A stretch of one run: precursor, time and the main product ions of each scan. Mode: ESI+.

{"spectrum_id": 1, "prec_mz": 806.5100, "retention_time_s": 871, "moz": [241.133, 370.160, 588.359], "intensity": [7, 45, 100]}

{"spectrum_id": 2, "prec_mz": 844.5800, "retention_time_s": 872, "moz": [196.122, 283.344, 324.275, 371.172, 408.375, 439.276, 483.384, 484.303, 497.312, 502.556, 527.401, 581.903, 600.071, 625.614, 626.333, 658.562, 668.705, 682.578, 686.558, 714.469, 720.704, 724.571, 751.101, 759.502, 762.768, 764.998, 781.127, 784.445, 785.453, 786.550, 800.465, 808.596, 809.556, 825.825, 826.610, 827.458], "intensity": [24, 17, 20, 19, 20, 20, 20, 18, 30, 50, 27, 20, 24, 21, 20, 19, 18, 39, 17, 39, 23, 55, 22, 34, 17, 19, 25, 56, 51, 26, 20, 29, 47, 28, 100, 71]}

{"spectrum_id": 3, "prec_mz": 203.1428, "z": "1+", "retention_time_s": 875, "moz": [93.065, 99.049, 101.094, 107.096, 111.114, 119.137, 122.972, 129.165, 131.162, 133.153, 143.165, 145.151, 147.046, 150.905, 157.082, 159.192, 161.171, 162.033, 165.102, 170.201, 175.932, 185.240, 186.108], "intensity": [5, 3, 2, 4, 2, 8, 5, 7, 5, 27, 100, 17, 21, 2, 21, 11, 80, 25, 3, 10, 3, 64, 2]}

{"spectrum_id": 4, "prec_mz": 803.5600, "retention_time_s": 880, "moz": [123.041, 129.055, 167.900, 178.790, 184.073, 185.077, 219.174, 220.178, 221.180, 248.258, 546.611, 634.012, 649.514, 761.964], "intensity": [5, 4, 4, 4, 97, 10, 100, 84, 20, 4, 4, 4, 4, 4]}

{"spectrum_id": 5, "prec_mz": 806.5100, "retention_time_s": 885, "moz": [184.101, 241.221, 370.168, 371.226, 464.052, 505.050, 507.348, 548.434, 576.425, 588.382, 589.398, 590.415, 617.791, 632.498, 662.043, 664.132, 674.597, 675.618, 676.501, 685.195, 705.707, 714.780, 718.481, 721.546, 746.697, 747.726, 748.782, 753.476, 760.389, 762.783, 770.276, 771.480, 774.750, 787.943, 788.593, 789.654], "intensity": [3, 9, 50, 5, 4, 3, 6, 3, 3, 100, 24, 4, 3, 3, 3, 2, 3, 4, 7, 4, 3, 3, 3, 12, 12, 3, 4, 3, 3, 3, 6, 7, 3, 9, 14, 16]}

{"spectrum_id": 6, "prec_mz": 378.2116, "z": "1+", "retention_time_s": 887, "moz": [97.137, 99.122, 101.102, 111.109, 113.072, 114.113, 115.092, 123.157, 131.079, 137.120, 141.124, 142.163, 151.200, 153.131, 157.159, 159.141, 171.150, 178.100, 195.149, 203.206, 231.139, 235.180, 248.222, 255.319, 275.136, 290.274, 318.268, 319.153, 332.239, 342.175, 343.241, 350.348, 359.436, 360.356, 361.197, 369.143], "intensity": [51, 58, 19, 23, 33, 20, 51, 27, 7, 8, 35, 14, 13, 8, 45, 8, 7, 8, 11, 7, 7, 8, 41, 8, 8, 8, 36, 12, 12, 17, 30, 8, 24, 90, 100, 9]}

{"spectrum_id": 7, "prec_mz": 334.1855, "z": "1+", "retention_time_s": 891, "moz": [97.107, 98.959, 101.140, 109.148, 113.128, 115.140, 123.111, 125.101, 131.091, 141.131, 145.072, 149.094, 151.129, 157.137, 163.205, 167.139, 169.109, 171.156, 183.200, 187.234, 204.235, 215.174, 222.064, 229.288, 237.225, 238.130, 274.134, 276.244, 288.220, 290.129, 298.189, 299.239, 306.249, 315.349, 316.304, 317.196], "intensity": [41, 14, 28, 14, 30, 21, 13, 10, 20, 10, 8, 17, 11, 22, 6, 16, 20, 20, 5, 14, 15, 21, 8, 8, 6, 8, 15, 13, 9, 8, 10, 29, 10, 7, 100, 89]}

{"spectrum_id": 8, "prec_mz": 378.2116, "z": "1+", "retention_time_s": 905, "moz": [98.122, 99.122, 101.057, 111.144, 113.063, 115.118, 118.131, 123.081, 127.055, 137.156, 141.051, 142.077, 143.085, 157.171, 158.970, 171.105, 195.235, 205.094, 217.237, 222.147, 231.249, 246.184, 248.002, 285.319, 287.218, 289.310, 297.111, 318.368, 320.269, 327.198, 336.348, 343.306, 350.420, 359.242, 360.271, 361.246], "intensity": [5, 41, 18, 23, 35, 35, 5, 35, 6, 8, 21, 19, 7, 49, 9, 10, 7, 5, 5, 5, 8, 5, 20, 8, 6, 6, 7, 28, 7, 6, 6, 25, 5, 21, 100, 73]}

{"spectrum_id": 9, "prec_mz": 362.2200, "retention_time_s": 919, "moz": [99.068, 101.077, 111.063, 113.063, 115.144, 123.060, 125.062, 131.116, 137.104, 141.116, 143.080, 157.149, 171.120, 181.177, 191.229, 201.154, 215.161, 232.260, 237.215, 243.174, 271.201, 274.331, 285.131, 287.262, 300.153, 302.311, 303.343, 305.326, 311.280, 316.155, 317.214, 318.015, 320.156, 327.079, 344.421, 345.314], "intensity": [22, 8, 5, 10, 9, 8, 4, 3, 4, 4, 4, 14, 3, 5, 4, 3, 5, 7, 3, 4, 4, 3, 3, 5, 2, 13, 4, 4, 3, 3, 5, 3, 2, 11, 33, 100]}

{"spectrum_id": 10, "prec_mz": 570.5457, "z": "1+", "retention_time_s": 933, "moz": [121.102, 123.109, 135.100, 137.107, 149.099, 153.200, 163.104, 172.209, 207.258, 225.205, 254.293, 272.310, 283.267, 328.331, 496.527, 514.619, 535.398, 552.422, 553.440], "intensity": [4, 5, 8, 5, 7, 4, 3, 4, 4, 44, 20, 100, 3, 15, 14, 4, 3, 8, 31]}

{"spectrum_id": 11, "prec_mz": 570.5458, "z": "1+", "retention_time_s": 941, "moz": [121.165, 123.159, 135.097, 137.154, 149.188, 151.171, 153.194, 225.257, 328.359, 496.538, 514.587, 552.440, 553.463], "intensity": [9, 12, 18, 9, 13, 8, 7, 100, 44, 27, 10, 10, 40]}

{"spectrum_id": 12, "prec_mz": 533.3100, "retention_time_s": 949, "moz": [123.092, 169.059, 255.177, 291.288, 327.136, 345.134, 347.193, 358.791, 363.321, 375.171, 377.229, 385.309, 391.360, 403.234, 405.386, 419.347, 433.306, 439.356, 445.270, 457.376, 469.692, 471.448, 473.355, 475.156, 487.438, 489.417, 491.447, 497.346, 498.254, 501.518, 505.547, 514.552, 515.421, 516.400, 524.775, 525.424], "intensity": [6, 6, 5, 7, 6, 7, 6, 6, 6, 8, 6, 6, 7, 29, 5, 8, 9, 7, 21, 12, 6, 7, 26, 20, 11, 10, 6, 12, 13, 13, 10, 19, 100, 46, 58, 5]}

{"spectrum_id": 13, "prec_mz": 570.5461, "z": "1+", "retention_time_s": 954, "moz": [121.116, 123.122, 135.133, 137.166, 149.122, 151.160, 158.194, 163.185, 225.220, 254.291, 272.330, 496.548, 513.260, 514.285, 552.554, 553.473], "intensity": [4, 5, 8, 5, 6, 3, 4, 3, 45, 18, 100, 13, 4, 27, 3, 10]}

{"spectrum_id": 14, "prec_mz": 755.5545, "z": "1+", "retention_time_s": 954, "moz": [95.085, 125.000, 184.073, 185.077, 225.221, 272.296, 299.258, 346.333, 359.328, 570.546], "intensity": [3, 3, 100, 12, 4, 5, 3, 3, 3, 73]}

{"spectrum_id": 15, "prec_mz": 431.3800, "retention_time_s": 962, "moz": [149.105, 163.133, 164.132, 165.107, 166.090, 167.090, 175.127, 176.140, 177.100, 178.137, 189.144, 191.131, 192.107, 193.097, 203.157, 205.154, 206.156, 207.123, 219.146, 220.135, 221.124, 233.179, 234.162, 262.213, 290.266, 304.279, 311.334, 312.359, 318.276, 332.286, 360.313, 374.334, 402.391, 403.365, 412.392, 413.359], "intensity": [5, 13, 9, 100, 65, 18, 5, 5, 5, 3, 3, 9, 6, 3, 3, 20, 17, 6, 8, 9, 4, 3, 5, 3, 4, 4, 10, 3, 5, 4, 4, 4, 33, 14, 34, 21]}

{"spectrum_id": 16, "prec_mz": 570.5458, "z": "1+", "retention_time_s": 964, "moz": [123.116, 135.108, 225.209, 254.312, 272.330, 328.388, 496.544, 514.654, 553.566], "intensity": [4, 8, 46, 18, 100, 15, 13, 4, 4]}

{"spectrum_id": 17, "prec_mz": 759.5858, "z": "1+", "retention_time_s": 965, "moz": [183.938, 281.160, 282.135, 311.238, 429.086, 430.225, 431.052, 439.343, 441.266, 443.464, 483.321, 502.448, 503.254, 504.148, 515.402, 570.662, 571.479, 572.530, 618.653, 619.594, 629.449, 635.580, 640.608, 683.583, 685.506, 697.821, 699.524, 700.580, 701.525, 713.421, 723.732, 724.671, 729.589, 740.905, 741.736, 742.835], "intensity": [45, 30, 30, 13, 19, 27, 20, 13, 13, 16, 13, 15, 23, 41, 15, 15, 27, 13, 31, 20, 55, 24, 16, 18, 13, 18, 70, 82, 43, 15, 16, 20, 18, 33, 100, 40]}

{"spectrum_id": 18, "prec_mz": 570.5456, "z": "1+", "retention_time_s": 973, "moz": [121.146, 135.148, 137.119, 149.101, 151.160, 207.154, 225.238, 254.297, 271.309, 272.328, 283.208, 311.370, 328.361, 496.668, 535.446, 552.513, 553.480], "intensity": [4, 8, 4, 5, 3, 5, 45, 16, 9, 100, 3, 3, 16, 14, 3, 5, 30]}

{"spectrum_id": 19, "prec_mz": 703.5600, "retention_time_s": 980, "moz": [184.098, 185.065, 186.046, 684.648, 685.671], "intensity": [100, 21, 4, 10, 8]}

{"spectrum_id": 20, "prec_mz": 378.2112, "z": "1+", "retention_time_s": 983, "moz": [95.059, 97.062, 99.079, 101.137, 111.132, 113.059, 115.141, 121.056, 123.085, 125.097, 137.049, 141.103, 151.152, 157.127, 159.121, 179.137, 220.099, 226.167, 227.175, 231.192, 243.165, 248.122, 290.209, 295.124, 301.095, 318.320, 319.277, 334.232, 336.327, 342.238, 343.212, 359.349, 360.308, 361.280, 363.360, 369.061], "intensity": [17, 42, 47, 15, 12, 19, 27, 9, 25, 6, 14, 23, 6, 37, 13, 6, 9, 6, 6, 15, 6, 40, 11, 8, 10, 18, 6, 6, 9, 11, 15, 20, 100, 70, 6, 16]}

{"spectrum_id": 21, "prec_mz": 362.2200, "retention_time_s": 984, "moz": [98.969, 101.121, 107.100, 109.137, 113.048, 115.070, 123.091, 131.076, 132.155, 133.150, 141.148, 157.137, 169.166, 181.182, 185.104, 215.212, 221.815, 232.161, 243.305, 254.261, 259.108, 285.336, 287.301, 288.236, 301.331, 302.331, 303.306, 311.265, 317.282, 318.310, 320.260, 326.269, 327.182, 343.348, 344.271, 345.197], "intensity": [19, 12, 3, 3, 23, 9, 7, 4, 5, 4, 5, 11, 4, 4, 3, 6, 7, 7, 8, 4, 4, 3, 3, 3, 5, 5, 3, 3, 6, 4, 5, 5, 11, 12, 43, 100]}

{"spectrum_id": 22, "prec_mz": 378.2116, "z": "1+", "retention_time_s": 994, "moz": [85.122, 95.124, 97.075, 99.022, 109.099, 111.153, 113.037, 115.042, 123.153, 131.130, 137.073, 141.109, 151.078, 155.090, 157.109, 159.167, 167.198, 171.120, 191.052, 195.093, 221.200, 231.198, 248.197, 287.169, 289.347, 290.253, 293.267, 318.388, 319.324, 320.242, 332.370, 334.335, 343.240, 359.214, 360.241, 361.263], "intensity": [8, 9, 32, 43, 10, 22, 31, 38, 31, 9, 12, 26, 7, 10, 43, 9, 6, 9, 8, 11, 8, 9, 24, 6, 7, 6, 9, 15, 9, 8, 6, 8, 10, 19, 100, 71]}

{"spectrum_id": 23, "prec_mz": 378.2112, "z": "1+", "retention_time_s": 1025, "moz": [85.099, 97.125, 99.035, 101.112, 111.120, 113.067, 115.040, 123.090, 125.088, 127.149, 131.117, 137.161, 141.097, 143.126, 151.190, 157.114, 159.128, 195.175, 231.166, 235.273, 248.274, 264.246, 289.304, 290.289, 311.151, 315.134, 318.245, 319.306, 320.265, 327.183, 332.380, 342.332, 343.214, 359.406, 360.306, 361.216], "intensity": [8, 37, 65, 21, 37, 37, 45, 24, 10, 7, 9, 6, 20, 8, 9, 33, 9, 10, 7, 9, 22, 7, 7, 12, 9, 8, 39, 9, 9, 7, 8, 11, 25, 20, 100, 89]}

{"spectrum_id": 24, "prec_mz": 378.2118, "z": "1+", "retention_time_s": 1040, "moz": [93.108, 95.130, 97.075, 99.079, 101.126, 107.032, 111.037, 113.104, 115.120, 120.087, 123.162, 125.127, 141.108, 142.122, 155.205, 157.045, 169.135, 171.169, 191.156, 195.121, 231.136, 248.273, 258.203, 263.245, 288.268, 289.351, 290.311, 301.204, 318.128, 320.247, 327.135, 332.295, 342.366, 343.254, 360.420, 361.284], "intensity": [6, 13, 42, 60, 34, 7, 18, 32, 51, 6, 24, 13, 30, 7, 16, 43, 7, 9, 6, 9, 12, 32, 7, 6, 7, 6, 10, 9, 26, 9, 9, 21, 10, 26, 95, 100]}

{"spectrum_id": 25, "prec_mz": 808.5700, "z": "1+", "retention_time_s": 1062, "moz": [184.050, 185.024, 623.604, 624.588, 747.647, 748.607, 749.604], "intensity": [100, 16, 3, 6, 12, 61, 9]}

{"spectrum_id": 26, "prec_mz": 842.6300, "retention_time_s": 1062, "moz": [502.396, 600.439, 658.993, 771.558, 782.371, 783.610, 784.670, 804.676, 805.743, 813.679, 824.779, 825.576, 828.766], "intensity": [4, 3, 3, 3, 4, 14, 42, 100, 24, 3, 3, 4, 3]}

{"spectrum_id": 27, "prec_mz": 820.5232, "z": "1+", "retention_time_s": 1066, "moz": [162.955, 184.073, 185.077, 319.194, 542.289, 599.503, 637.461, 761.448, 820.519], "intensity": [100, 34, 4, 8, 4, 19, 3, 40, 17]}

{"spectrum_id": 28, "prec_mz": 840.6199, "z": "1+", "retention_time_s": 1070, "moz": [184.113, 479.368, 480.128, 500.524, 502.390, 520.336, 522.335, 540.392, 544.387, 553.424, 568.426, 570.364, 587.480, 595.647, 649.392, 653.597, 654.754, 655.683, 656.486, 657.587, 699.562, 710.448, 752.687, 762.540, 768.690, 780.486, 781.546, 782.610, 783.416, 796.918, 804.675, 805.678, 808.579, 810.923, 822.702, 823.650], "intensity": [8, 2, 3, 2, 11, 4, 2, 2, 4, 2, 2, 3, 2, 3, 2, 3, 4, 13, 2, 16, 3, 4, 4, 3, 2, 13, 100, 35, 2, 3, 9, 4, 9, 2, 12, 7]}

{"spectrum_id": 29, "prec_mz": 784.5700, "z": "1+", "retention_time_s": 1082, "moz": [184.050, 185.059, 724.565, 725.562], "intensity": [100, 16, 18, 9]}

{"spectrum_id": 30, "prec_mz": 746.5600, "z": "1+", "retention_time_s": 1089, "moz": [184.080, 185.077, 186.070, 362.270, 385.295, 621.540, 622.567, 686.560, 687.616, 728.663, 729.655], "intensity": [100, 24, 6, 10, 4, 9, 24, 2, 3, 6, 8]}

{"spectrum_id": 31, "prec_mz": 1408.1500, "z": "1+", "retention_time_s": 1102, "moz": [685.670, 686.697, 703.745, 704.636, 705.568, 717.661, 718.661, 886.218, 886.830, 887.719, 888.677], "intensity": [3, 4, 100, 100, 19, 4, 5, 8, 56, 86, 20]}

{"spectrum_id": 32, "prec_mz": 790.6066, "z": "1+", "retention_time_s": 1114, "moz": [184.071, 524.350, 649.638, 730.590, 731.688, 732.673], "intensity": [31, 2, 11, 2, 2, 100]}

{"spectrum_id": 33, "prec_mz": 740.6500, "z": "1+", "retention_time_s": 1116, "moz": [184.048, 185.051, 186.060, 599.564, 681.512, 710.889, 721.883, 722.746], "intensity": [100, 22, 7, 2, 2, 10, 4, 10]}

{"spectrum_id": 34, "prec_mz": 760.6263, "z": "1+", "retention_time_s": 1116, "moz": [146.982, 184.073, 185.077, 537.570, 555.581, 577.563, 701.555, 760.629], "intensity": [10, 19, 4, 3, 2, 100, 49, 4]}

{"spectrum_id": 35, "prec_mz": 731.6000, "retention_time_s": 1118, "moz": [184.083, 185.063, 186.137, 682.241, 713.750], "intensity": [100, 31, 12, 19, 18]}

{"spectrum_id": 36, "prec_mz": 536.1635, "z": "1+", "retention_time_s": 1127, "moz": [147.066, 149.045, 167.055, 221.084, 223.063, 225.043, 239.094, 281.051, 299.061, 326.966, 341.017, 344.976, 355.070, 359.028, 415.036, 503.107], "intensity": [10, 59, 9, 14, 11, 4, 6, 100, 90, 10, 16, 22, 3, 15, 56, 3]}

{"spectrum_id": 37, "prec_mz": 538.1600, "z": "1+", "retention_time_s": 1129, "moz": [110.870, 147.066, 149.045, 150.044, 151.041, 156.799, 167.055, 221.084, 222.083, 223.072, 224.065, 225.057, 281.051, 282.051, 283.048, 299.061, 300.062, 301.059, 326.966, 327.964, 328.963, 341.016, 342.017, 343.015, 344.975, 345.975, 346.973, 357.069, 359.031, 360.029, 361.026, 415.040, 416.034, 417.034, 419.851, 478.863], "intensity": [3, 19, 100, 14, 24, 3, 17, 14, 4, 11, 5, 8, 74, 30, 85, 75, 31, 79, 6, 5, 19, 6, 4, 21, 11, 8, 35, 7, 5, 5, 15, 7, 8, 60, 7, 3]}

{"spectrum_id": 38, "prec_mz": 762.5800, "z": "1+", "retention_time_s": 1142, "moz": [125.000, 184.073, 185.077, 186.078, 187.081], "intensity": [4, 100, 41, 42, 9]}

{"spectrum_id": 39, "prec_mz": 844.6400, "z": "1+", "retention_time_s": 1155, "moz": [146.982, 184.073, 190.043, 198.089, 423.998, 502.329, 504.345, 600.293, 601.515, 623.499, 661.511, 822.543], "intensity": [23, 100, 5, 7, 5, 14, 11, 5, 14, 19, 6, 8]}

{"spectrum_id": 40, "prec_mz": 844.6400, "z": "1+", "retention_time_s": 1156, "moz": [184.183, 502.412, 661.638, 773.581, 780.694, 784.780, 785.652, 786.704, 806.675, 807.755, 826.878], "intensity": [5, 3, 5, 2, 3, 8, 45, 71, 100, 28, 3]}

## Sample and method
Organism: Homo sapiens
MS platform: LTQ Velos ETD
Material: blood plasma
Method: LC-MS/MS lipidomics, positive mode
Title: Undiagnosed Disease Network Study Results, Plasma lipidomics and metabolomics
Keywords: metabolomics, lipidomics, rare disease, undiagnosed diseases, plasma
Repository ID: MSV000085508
